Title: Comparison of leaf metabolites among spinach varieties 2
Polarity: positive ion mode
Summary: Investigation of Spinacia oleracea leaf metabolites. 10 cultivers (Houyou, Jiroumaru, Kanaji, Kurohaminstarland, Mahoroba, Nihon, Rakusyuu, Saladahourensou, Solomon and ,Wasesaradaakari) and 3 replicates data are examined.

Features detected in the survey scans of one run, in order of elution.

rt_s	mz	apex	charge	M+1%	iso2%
3245	425.263	1.4e4	-	-	-
3245	460.701	1.3e4	-	-	-
3245	887.558	1.0e4	-	-	-
3247	1199.181	2.2e4	-	-	-
3247	876.618	1.7e4	1	47	-
3247	820.592	1.5e4	1	56	-
3248	614.256	3.4e4	-	-	-
3248	789.752	2.7e4	-	-	-
3248	394.883	2.3e4	-	-	-
3248	1150.566	2.2e4	-	-	-
3248	1105.636	2.0e4	-	-	-
3248	368.558	1.7e4	-	-	-
3248	1199.680	1.2e4	-	-	-
3255	1202.778	1.6e4	-	-	-
3255	690.994	1.4e4	-	-	-
3257	993.624	1.7e4	-	-	-
3257	887.558	1.5e4	-	-	-
3257	394.863	1.4e4	-	-	-
3257	382.030	1.2e4	-	-	-
3259	552.815	2.5e4	-	-	-
3259	425.247	2.0e4	-	-	-
3259	460.685	1.5e4	-	-	-
3259	565.405	1.0e4	-	-	-
3259	269.806	1.0e4	-	-	-
3263	928.588	1.4e4	-	-	-
3263	1284.584	1.4e4	-	-	-
3264	614.227	2.5e4	-	-	-
3264	979.609	2.3e4	1	71	-
3264	1105.586	1.7e4	-	-	-
3264	932.541	1.5e4	-	-	-
3266	789.723	2.1e4	-	-	-
3266	539.595	1.3e4	-	-	-
3266	382.030	1.2e4	-	-	-
3266	941.602	1.2e4	-	-	-
3266	269.798	1.1e4	-	-	-
3268	909.556	1.4e4	1	85	-
3270	1265.689	2.9e4	-	-	-
3270	1120.726	2.0e4	-	-	-
3270	1266.192	1.4e4	-	-	-
3270	1286.581	1.3e4	-	-	-
3270	378.031	1.3e4	-	-	-
3271	940.598	2.1e4	-	-	-
3271	1146.752	1.7e4	1	74	-
3271	1203.781	1.3e4	-	-	-
3273	931.537	3.0e4	-	-	-
3273	947.511	2.0e4	1	61	-
3273	1010.639	1.3e4	-	-	-
3275	236.185	3.2e4	-	-	-
3275	789.758	2.2e4	-	-	-
3275	614.271	1.6e4	-	-	-
3275	691.052	1.6e4	-	-	-
3275	552.845	1.5e4	-	-	-
3275	502.579	1.4e4	-	-	-
3275	394.889	1.3e4	-	-	-
3277	1264.686	2.8e4	2	136	-
3277	1382.003	2.0e4	-	-	-
3277	921.357	2.0e4	-	-	-
3277	1105.618	1.8e4	-	-	-
3277	1287.584	1.0e4	-	-	-
3279	614.248	3.7e4	-	-	-
3279	789.740	2.7e4	-	-	-
3279	394.878	2.6e4	-	-	-
3279	502.569	2.3e4	-	-	-
3279	460.689	1.9e4	-	-	-
3279	215.841	1.4e4	-	-	-
3279	359.727	1.2e4	-	-	-
3279	1110.176	1.1e4	-	-	-
3282	552.820	2.1e4	-	-	-
3282	1134.743	1.5e4	-	-	-
3282	215.843	1.1e4	-	-	-
3285	552.804	2.9e4	-	-	-
3285	502.550	2.1e4	-	-	-
3285	1190.826	1.5e4	1	66	-
3285	368.539	1.5e4	-	-	-
3289	394.882	2.2e4	-	-	-
3289	425.257	1.7e4	-	-	-
3289	1126.684	1.4e4	-	-	-
3289	368.557	1.2e4	-	-	-
3289	460.695	1.2e4	-	-	-
3292	552.833	2.2e4	-	-	-
3295	394.859	1.3e4	-	-	-
3297	835.543	1.0e4	-	-	-
3298	612.209	1.4e4	-	-	-
3300	690.999	3.3e4	-	-	-
3300	425.235	2.3e4	-	-	-
3300	921.325	2.2e4	-	-	-
3300	460.672	2.1e4	-	-	-
3300	270.144	2.1e4	-	-	-
3302	540.935	3.5e4	3	56	-
3302	552.823	3.4e4	-	-	-
3302	425.245	3.3e4	-	-	-
3302	460.683	3.1e4	-	-	-
3302	818.413	2.9e4	2	122	-
3302	215.841	2.7e4	-	-	-
3302	368.547	2.6e4	-	-	-
3302	179.869	2.2e4	-	-	-
3302	359.742	2.2e4	-	-	-
3302	405.216	2.2e4	-	-	-
3302	553.262	2.1e4	3	53	-
3302	269.805	2.0e4	-	-	-
3302	345.511	1.9e4	-	-	-
3302	327.644	1.8e4	-	-	-
3302	345.516	1.8e4	-	-	-
3302	154.173	1.8e4	-	-	-
3302	359.727	1.7e4	-	-	-
3302	134.902	1.7e4	-	-	-
3302	1447.778	1.7e4	-	-	-
3302	179.870	1.6e4	-	-	-
3302	539.580	1.6e4	-	-	-
3302	376.033	1.5e4	1	34	83
3302	125.348	1.4e4	-	-	-
3302	325.187	1.3e4	-	-	-
3302	327.640	1.3e4	-	-	-
3302	327.630	1.1e4	-	-	-
3302	810.860	1.0e4	-	-	-
3302	190.016	1.0e4	-	-	-
3303	614.245	3.7e4	-	-	-
3303	551.353	3.5e4	2	95	-
3303	394.868	3.4e4	-	-	-
3303	552.806	3.4e4	-	-	-
3303	359.737	3.4e4	-	-	-
3303	359.733	3.2e4	-	-	-
3303	378.030	3.1e4	1	40	31
3303	269.804	3.1e4	-	-	-
3303	203.098	3.1e4	-	-	-
3303	188.019	3.1e4	-	-	-
3303	539.602	3.1e4	-	-	-
3303	425.241	3.0e4	-	-	-
3303	539.590	3.0e4	-	-	-
3303	304.641	2.7e4	2	29	-
3303	502.568	2.7e4	-	-	-
3303	215.842	2.6e4	-	-	-
3303	215.844	2.6e4	-	-	-
3303	359.729	2.5e4	-	-	-
3303	269.800	2.5e4	-	-	-
3303	460.677	2.4e4	-	-	-
3303	368.551	2.4e4	-	-	-
3303	179.868	2.3e4	-	-	-
3303	539.612	2.2e4	-	-	-
3303	425.250	2.2e4	-	-	-
3303	368.542	2.2e4	-	-	-
3303	327.652	2.1e4	-	-	-
3303	405.467	2.1e4	-	-	-
3303	269.798	2.0e4	-	-	-
3303	179.868	1.8e4	-	-	-
3303	215.845	1.7e4	-	-	-
3303	810.362	1.6e4	2	75	-
3303	1079.167	1.4e4	-	-	-
3303	570.325	1.4e4	-	-	-
3303	270.311	1.3e4	-	-	-
3303	810.947	1.3e4	-	-	-
3303	377.036	1.2e4	-	-	-
3303	610.213	1.1e4	-	-	-
3303	1124.623	1.1e4	-	-	-
3303	345.508	1.1e4	-	-	-
3305	189.018	2.8e4	-	-	-
3305	469.355	2.7e4	-	-	-
3305	614.203	2.5e4	-	-	-
3305	843.456	1.6e4	-	-	-
3305	304.646	1.4e4	-	-	-
3305	126.014	1.2e4	-	-	-
3305	327.648	1.1e4	-	-	-
3307	614.227	3.4e4	-	-	-
3307	502.555	2.0e4	-	-	-
3308	551.353	1.9e4	-	-	-
3308	203.098	1.6e4	-	-	-
3310	1115.052	3.5e4	2	70	-
3310	378.031	2.1e4	-	-	-
3310	405.216	1.5e4	-	-	-
3310	125.348	1.2e4	-	-	-
3312	614.243	3.3e4	-	-	-
3312	394.874	2.9e4	-	-	-
3312	552.824	2.7e4	-	-	-
3312	789.758	2.5e4	-	-	-
3312	1097.729	1.4e4	-	-	-
3314	502.576	3.5e4	-	-	-
3314	460.697	3.5e4	-	-	-
3314	425.260	3.4e4	-	-	-
3314	921.371	3.0e4	-	-	-
3314	368.559	2.5e4	-	-	-
3314	425.254	2.4e4	-	-	-
3314	309.997	2.3e4	-	-	-
3314	394.880	2.1e4	-	-	-
3314	223.570	1.3e4	-	-	-
3318	1081.884	1.2e4	-	-	-
3319	425.235	1.8e4	-	-	-
3319	376.034	1.3e4	-	-	-
3319	269.807	1.2e4	-	-	-
3328	270.146	2.3e4	-	-	-
3328	552.793	2.0e4	-	-	-
3328	394.856	1.9e4	-	-	-
3328	425.228	1.8e4	-	-	-
3328	311.996	1.7e4	-	-	-
3328	378.030	1.5e4	-	-	-
3328	203.098	1.5e4	-	-	-
3328	502.541	1.4e4	-	-	-
3328	270.143	1.4e4	-	-	-
3328	1119.727	1.3e4	-	-	-
3328	405.216	1.3e4	-	-	-
3328	460.664	1.2e4	-	-	-
3328	612.290	1.0e4	-	-	-
3330	614.234	3.6e4	-	-	-
3330	1114.551	3.2e4	-	-	-
3330	394.867	3.1e4	-	-	-
3330	1381.971	2.8e4	-	-	-
3330	921.324	2.7e4	-	-	-
3330	394.862	2.6e4	-	-	-
3330	502.557	2.5e4	-	-	-
3330	1105.576	2.5e4	-	-	-
3330	425.243	2.2e4	-	-	-
3330	460.671	1.9e4	-	-	-
3330	359.737	1.8e4	-	-	-
3330	425.238	1.8e4	-	-	-
3330	368.544	1.8e4	-	-	-
3330	304.641	1.6e4	-	-	-
3330	382.030	1.3e4	-	-	-
3330	345.511	1.2e4	-	-	-
3330	405.467	1.1e4	-	-	-
3330	223.562	1.1e4	-	-	-
3330	327.654	1.0e4	-	-	-
3331	368.540	1.5e4	-	-	-
3331	818.913	1.4e4	-	-	-
3333	789.703	2.6e4	-	-	-
3333	1381.938	2.3e4	-	-	-
3333	614.212	2.0e4	-	-	-
3333	1116.052	1.4e4	-	-	-
3340	614.206	1.6e4	-	-	-
3342	690.981	1.6e4	-	-	-
3342	552.787	1.0e4	-	-	-
3344	236.185	2.2e4	-	-	-
3351	691.009	3.0e4	-	-	-
3351	614.231	3.0e4	-	-	-
3351	541.282	2.9e4	-	-	-
3351	552.811	2.4e4	-	-	-
3351	789.721	2.2e4	-	-	-
3351	1381.969	2.0e4	-	-	-
3351	394.865	2.0e4	-	-	-
3351	1105.590	1.9e4	-	-	-
3351	921.335	1.7e4	-	-	-
3351	425.241	1.7e4	-	-	-
3351	1362.762	1.7e4	-	-	-
3351	460.678	1.6e4	-	-	-
3351	502.556	1.6e4	-	-	-
3351	378.031	1.5e4	-	-	-
3351	270.146	1.4e4	-	-	-
3351	359.735	1.4e4	-	-	-
3351	614.240	1.4e4	-	-	-
3351	368.540	1.1e4	-	-	-
3351	376.033	1.0e4	-	-	-
3351	539.605	1.0e4	-	-	-
3352	691.020	1.5e4	-	-	-
3352	552.819	1.4e4	-	-	-
3363	691.013	2.3e4	-	-	-
3363	394.872	1.5e4	-	-	-
3363	368.545	1.1e4	-	-	-
3367	614.218	2.3e4	-	-	-
3367	690.991	2.3e4	-	-	-
3367	789.703	1.9e4	-	-	-
3367	552.797	1.7e4	-	-	-
3367	1105.564	1.3e4	-	-	-
3367	921.316	1.2e4	-	-	-
3369	614.201	1.8e4	-	-	-
3369	690.973	1.7e4	-	-	-
3369	552.782	1.3e4	-	-	-
3369	378.031	1.3e4	-	-	-
3369	1362.761	1.2e4	-	-	-
3369	394.853	1.1e4	-	-	-
3369	502.532	1.1e4	-	-	-
3369	460.664	1.0e4	-	-	-
3382	236.184	1.5e4	-	-	-
3384	552.801	1.3e4	-	-	-
3386	308.001	2.2e4	-	-	-
3386	690.999	1.8e4	-	-	-
3386	614.224	1.8e4	-	-	-
3386	394.859	1.2e4	-	-	-
3386	425.233	1.2e4	-	-	-
3401	405.207	2.9e4	-	-	-
3401	425.242	1.5e4	-	-	-
3401	394.871	1.5e4	-	-	-
3401	382.030	1.4e4	-	-	-
3401	1362.761	1.3e4	-	-	-
3401	921.345	1.3e4	-	-	-
3401	215.841	1.2e4	-	-	-
3401	614.207	1.2e4	-	-	-
3401	818.412	1.1e4	-	-	-
3401	368.547	1.0e4	-	-	-
3401	502.537	1.0e4	-	-	-
3402	614.238	2.2e4	-	-	-
3402	691.014	2.1e4	-	-	-
3402	1362.261	2.0e4	-	-	-
3402	552.816	2.0e4	-	-	-
3402	789.727	1.9e4	-	-	-
3402	1105.600	1.4e4	-	-	-
3402	460.681	1.3e4	-	-	-
3402	502.561	1.3e4	-	-	-
3402	270.146	1.2e4	-	-	-
3404	1381.977	1.3e4	-	-	-
3404	394.874	1.3e4	-	-	-
3414	614.205	1.1e4	-	-	-
